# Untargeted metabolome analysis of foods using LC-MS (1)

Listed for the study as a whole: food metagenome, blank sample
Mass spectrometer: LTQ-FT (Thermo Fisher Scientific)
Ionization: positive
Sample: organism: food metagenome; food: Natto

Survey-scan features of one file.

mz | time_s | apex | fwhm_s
295.165 | 2042 | 2.7e5 | 13
534.014 | 2042 | 2.5e5 | 12
933.432 | 2042 | 2.2e5 | 26
920.783 | 2042 | 2.0e5 | 11
1235.558 | 2043 | 4.3e5 | 16
789.247 | 2043 | 3.8e5 | 13
373.281 | 2043 | 3.7e5 | 11
587.340 | 2043 | 3.6e5 | 11
544.298 | 2043 | 3.2e5 | 19
380.218 | 2043 | 3.2e5 | 8
533.763 | 2043 | 2.2e5 | 18
318.202 | 2043 | 2.2e5 | 15
457.758 | 2044 | 3.4e5 | 5
552.475 | 2044 | 3.2e5 | 21
871.443 | 2044 | 2.6e5 | 19
595.273 | 2044 | 2.3e5 | 16
701.326 | 2044 | 2.0e5 | 11
655.291 | 2044 | 2.0e5 | 9
584.040 | 2046 | 7.7e5 | 23
387.260 | 2046 | 5.3e5 | 19
496.581 | 2046 | 4.3e5 | 5
837.328 | 2046 | 2.0e5 | 29
795.353 | 2047 | 6.1e5 | 11
613.834 | 2047 | 3.8e5 | 8
543.314 | 2047 | 3.7e5 | 12
447.245 | 2047 | 3.4e5 | 16
789.208 | 2047 | 3.0e5 | 8
380.218 | 2047 | 2.6e5 | 8
265.155 | 2047 | 2.4e5 | 8
368.685 | 2047 | 2.4e5 | 9
584.540 | 2047 | 1.9e5 | 8
937.443 | 2048 | 4.9e5 | 11
778.718 | 2048 | 2.6e5 | 20
261.649 | 2048 | 2.2e5 | 8
443.250 | 2050 | 6.7e5 | 13
690.573 | 2050 | 5.1e5 | 13
526.251 | 2050 | 2.7e5 | 9
522.292 | 2051 | 4.0e5 | 11
778.049 | 2051 | 3.6e5 | 21
634.349 | 2051 | 3.6e5 | 11
